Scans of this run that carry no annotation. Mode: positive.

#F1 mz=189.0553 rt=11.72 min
<peaks>
91.0497	7
105.0317	100
106.0319	5
115.0510	13
117.0493	4
146.0438	5
147.0335	6
161.0573	24
</peaks>

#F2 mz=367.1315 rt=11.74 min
<peaks>
106.9994	9
110.0604	5
126.0486	4
130.0784	5
145.0785	4
251.1189	4
271.1216	14
278.1141	5
307.1133	100
308.1144	16
309.1067	6
319.1356	6
320.0991	5
330.2369	5
334.1230	5
347.1601	4
348.2480	5
349.1605	7
365.1701	9
</peaks>

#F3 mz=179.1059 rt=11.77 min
<peaks>
94.0551	23
95.0522	18
100.0667	16
102.0412	20
102.9957	9
103.0527	13
105.0716	82
106.8863	11
107.0512	100
111.0555	91
116.0540	18
121.0563	21
122.0846	18
123.0342	17
128.0432	19
129.0387	47
129.9734	11
131.0449	16
132.0591	20
136.0982	16
137.0586	8
150.1163	19
153.1335	15
</peaks>

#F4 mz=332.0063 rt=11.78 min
<peaks>
103.0495	8
105.0648	8
107.0408	5
109.0519	5
113.0266	7
115.0526	6
120.0785	6
125.0691	5
129.0712	8
130.0608	73
142.0834	5
252.9541	4
257.1233	4
258.0111	5
268.0076	5
273.1132	7
286.0026	100
286.1350	7
287.0102	22
287.0968	6
287.9938	24
289.0055	5
311.1765	4
313.1963	6
314.1050	5
315.1058	11
317.1326	4
330.1927	8
</peaks>

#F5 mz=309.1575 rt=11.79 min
<peaks>
96.0609	2
104.0439	3
106.0604	2
115.0480	2
117.0429	2
118.0665	3
121.0518	4
122.0655	4
123.0720	8
124.0170	2
135.0531	2
139.0409	1
268.0795	3
277.1081	3
278.1076	3
283.1012	33
290.2303	1
291.1411	2
307.0961	5
309.1586	100
</peaks>

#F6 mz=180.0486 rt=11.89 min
<peaks>
89.0331	39
91.0501	58
92.0523	33
95.0360	47
97.9612	62
103.0519	97
105.0544	60
106.0745	53
107.0482	61
108.0027	39
109.0067	82
111.0614	46
112.0100	41
115.0413	37
118.0545	33
119.9976	94
120.0698	48
121.0627	100
122.0588	46
125.0624	62
136.0133	38
136.0694	40
152.0884	40
162.1317	31
163.1779	64
164.0136	51
165.0202	64
180.0504	31
</peaks>

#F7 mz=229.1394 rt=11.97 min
<peaks>
94.0603	7
95.0563	6
96.0665	6
105.0321	5
107.0486	100
108.0526	13
115.0487	6
121.0721	53
122.0817	72
123.0880	35
124.0898	5
</peaks>

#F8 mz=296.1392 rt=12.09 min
<peaks>
92.0518	6
95.0770	6
103.0575	17
105.0563	12
109.1102	6
115.0582	6
117.0695	5
119.0671	11
120.0709	6
128.0496	4
130.0670	21
143.0723	15
144.0762	15
150.0861	4
154.0573	5
268.1369	5
271.1346	7
277.0977	100
278.0977	38
294.2034	6
</peaks>

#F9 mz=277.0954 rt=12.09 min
<peaks>
91.0511	5
92.0459	5
96.0389	9
104.0585	7
105.0665	9
106.0595	6
107.0674	5
108.1111	4
109.0992	5
110.0613	4
117.0604	4
119.0812	7
126.0338	4
129.0617	10
130.0659	6
131.0657	4
149.0954	5
159.0582	4
232.1472	5
255.0752	5
257.1140	5
258.1603	5
259.0787	5
260.0858	5
261.0992	5
268.0922	4
275.1270	4
277.0947	100
</peaks>

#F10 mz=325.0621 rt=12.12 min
<peaks>
278.0661	6
292.0286	12
307.0651	6
310.0374	100
311.0448	20
312.0423	4
325.0617	57
</peaks>

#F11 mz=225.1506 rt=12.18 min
<peaks>
91.0522	34
93.0645	42
97.0922	21
99.0786	22
100.1098	21
103.0504	47
105.0642	80
108.0738	15
108.9747	7
109.0627	100
110.0673	46
114.1184	7
117.0637	11
119.0666	27
120.0880	9
121.0876	44
123.0799	21
124.0697	19
125.0833	25
127.0934	22
133.0758	13
156.0638	18
157.0682	10
194.0696	23
223.1334	8
</peaks>

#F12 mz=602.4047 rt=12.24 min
<peaks>
98.0910	6
130.0475	1
295.1388	1
297.0682	1
299.1183	1
300.1090	2
301.1038	1
303.1170	1
319.1600	1
321.1214	2
325.1848	1
343.1692	2
347.1143	1
351.1367	1
380.3261	2
398.1652	1
398.3342	4
399.3257	1
455.1744	1
472.1475	1
474.2555	2
542.3843	2
585.1864	1
586.1485	1
599.2943	1
600.1570	2
600.2805	2
602.3994	100
</peaks>

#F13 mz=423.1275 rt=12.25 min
<peaks>
103.0439	37
106.0655	31
130.0627	89
176.1065	31
261.1018	29
269.1956	32
273.1044	56
274.0788	26
278.0986	28
291.1543	29
296.1241	34
315.1925	32
320.1175	38
332.1206	28
334.1290	44
336.1314	29
350.1238	34
351.2201	44
364.1475	30
368.2507	38
376.1565	34
386.1297	27
390.1011	27
393.1325	34
394.2027	34
404.0963	36
406.1926	35
421.1773	100
</peaks>

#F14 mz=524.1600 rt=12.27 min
<peaks>
95.0058	3
130.0632	2
255.0927	4
257.0967	2
260.1143	2
263.1231	2
266.0808	5
283.0818	10
284.0906	5
285.0986	3
289.0950	2
295.0884	3
311.0810	6
312.0856	2
313.1443	3
314.0938	2
331.1396	2
339.0763	6
340.0702	2
346.2053	2
357.0786	4
370.1315	2
407.0966	11
425.1086	7
456.1351	2
521.2933	4
522.2184	6
524.1561	100
</peaks>

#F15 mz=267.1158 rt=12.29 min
<peaks>
91.0469	37
93.0603	38
95.0723	48
103.0572	30
105.0269	42
106.9138	33
112.0200	35
113.0250	30
114.9565	15
116.0520	35
117.0668	87
129.0707	46
130.0650	21
132.0793	32
134.0780	34
136.0527	21
145.0746	32
147.9949	21
188.1391	39
251.1131	41
252.1038	36
264.8958	21
265.1346	100
</peaks>

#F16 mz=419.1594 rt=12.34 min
<peaks>
116.0537	5
121.0320	4
274.0928	8
275.0856	6
292.0988	14
293.0957	4
302.0965	8
332.1561	5
335.2159	4
401.1548	6
402.1291	6
403.1911	4
416.9278	8
417.1250	100
419.1610	75
</peaks>

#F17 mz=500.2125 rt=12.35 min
<peaks>
105.0647	4
106.0741	3
120.0679	5
130.0637	9
260.1078	4
264.1081	4
274.0859	7
285.1352	10
292.0900	12
320.1263	5
327.0945	4
342.1377	4
352.0170	3
365.1542	3
370.0245	3
372.1379	4
376.1399	3
383.1206	3
395.1875	4
414.1754	3
435.0073	3
439.1087	3
452.1268	3
455.1400	4
474.2299	4
484.1777	5
498.2457	12
500.2122	100
</peaks>

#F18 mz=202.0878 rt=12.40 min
<peaks>
62.0705	12
89.0288	19
91.0470	24
95.0555	28
101.0348	25
102.0521	23
103.0478	95
104.0470	22
105.0680	71
108.0572	13
112.0837	31
113.0382	20
115.0531	97
116.0540	39
117.0604	100
120.0554	27
128.0591	56
129.0360	35
130.0606	78
131.0639	31
131.1485	13
132.0780	17
146.0827	29
154.0589	48
158.0985	20
161.0858	18
183.0842	34
202.0898	15
</peaks>

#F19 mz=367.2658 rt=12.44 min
<peaks>
94.0261	44
94.0610	39
99.0073	36
105.0667	73
110.0466	46
117.0612	78
120.0506	40
127.0376	51
130.0571	100
158.0490	64
261.0122	42
274.0831	35
280.1533	48
285.1418	36
306.1710	40
313.2229	52
320.1325	39
321.0947	40
323.1108	53
331.2398	37
341.1552	41
347.1700	51
349.0156	51
349.1690	69
350.1681	39
351.1487	54
365.1897	84
365.3014	83
</peaks>

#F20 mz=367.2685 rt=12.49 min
<peaks>
97.0057	38
103.0515	37
105.0811	39
121.0571	65
129.0596	37
138.0534	35
144.0720	37
255.1019	81
259.1360	67
270.0833	34
275.0906	37
284.1431	35
298.1705	37
307.0617	37
314.2407	39
319.1377	38
322.1902	42
323.0858	42
328.0587	45
331.2390	34
333.0915	34
334.1290	36
338.1974	57
347.2290	45
349.1371	55
350.1917	40
364.2580	42
365.1456	100
</peaks>

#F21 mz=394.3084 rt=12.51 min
<peaks>
98.0918	11
99.0958	1
378.2743	1
379.2819	1
392.2826	1
394.3085	100
</peaks>

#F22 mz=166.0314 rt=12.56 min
<peaks>
104.0474	54
105.0738	30
107.0503	28
108.1152	8
111.0488	19
115.0485	33
121.0076	100
122.0560	52
123.0090	25
124.0551	15
148.0160	25
151.0511	7
166.0342	34
</peaks>

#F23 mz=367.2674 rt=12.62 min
<peaks>
91.0487	32
96.0393	22
103.0634	26
105.0664	26
109.0962	20
117.0899	83
130.0661	26
135.0442	22
235.1101	21
266.1864	25
273.0691	25
278.1667	23
286.1073	32
288.9758	23
289.0821	23
291.1130	40
307.0967	31
308.1062	31
309.1007	31
310.1010	41
322.1147	26
323.1663	28
348.1143	36
349.1432	39
350.2392	30
352.1111	23
353.1076	22
365.1419	100
</peaks>

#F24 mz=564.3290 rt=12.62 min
<peaks>
120.0794	1
126.0432	1
130.0590	7
131.0696	1
158.0596	10
159.0571	2
278.0902	1
293.1276	1
296.1378	1
309.1913	2
310.1965	1
316.3220	1
336.1449	1
338.1108	1
341.0943	1
352.1994	1
358.1031	1
462.1399	1
487.1920	1
511.3270	1
512.2410	1
518.1985	1
546.3027	1
549.1971	1
561.3935	4
562.2210	2
562.3930	2
564.3259	100
</peaks>

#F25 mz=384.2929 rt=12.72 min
<peaks>
115.0737	4
117.0875	83
121.0619	5
126.0402	6
130.0566	7
175.1348	6
295.1185	9
309.2209	8
339.1439	4
367.1325	4
367.2671	100
368.1308	10
368.2656	19
382.1533	14
</peaks>

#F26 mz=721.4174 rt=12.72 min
<peaks>
121.0946	3
133.0856	3
292.0957	2
295.1468	2
303.1212	2
310.1423	3
312.1006	3
337.1570	3
339.1725	3
353.2214	4
362.1657	3
364.1273	2
375.2190	2
389.1426	2
393.2276	10
410.1721	4
419.2552	3
423.1933	2
430.0522	3
435.1288	3
458.1589	2
476.1091	2
506.3173	4
537.2034	3
705.4449	4
706.4401	3
719.4366	9
721.4124	100
</peaks>

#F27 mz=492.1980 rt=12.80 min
<peaks>
103.0581	17
105.0655	17
115.0473	18
121.0623	39
130.0714	19
137.0573	100
161.0628	17
258.0794	19
270.1024	18
271.0595	19
278.0931	48
279.1018	17
311.1255	67
312.1469	19
317.1019	20
340.1526	26
346.1460	19
364.2202	16
368.1535	22
402.1456	19
424.0559	17
462.1976	32
472.1349	16
474.1630	24
476.2003	17
477.2751	17
490.2056	55
492.2038	88
</peaks>

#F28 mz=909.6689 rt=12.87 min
<peaks>
398.3388	68
399.3415	100
400.3452	48
401.3496	7
</peaks>

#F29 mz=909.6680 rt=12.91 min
<peaks>
398.3399	63
399.3423	100
400.3445	42
401.3474	6
</peaks>

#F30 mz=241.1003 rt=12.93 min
<peaks>
94.0241	7
106.0593	4
107.0350	6
108.0776	5
113.0400	12
114.0304	8
115.0501	91
116.0548	11
119.0497	4
121.0888	5
127.1193	5
140.0499	100
141.0525	13
166.0535	6
167.0540	32
169.0876	9
194.0846	5
211.0764	8
223.0884	10
241.1017	6
</peaks>

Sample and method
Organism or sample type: Bacteria (unidentified marine isolate)
Instrument: micrOTOF-Q II
Extract: ethyl acetate
Material: bacterial culture extract
Medium: A1 liquid medium
Insecticidal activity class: C
Method: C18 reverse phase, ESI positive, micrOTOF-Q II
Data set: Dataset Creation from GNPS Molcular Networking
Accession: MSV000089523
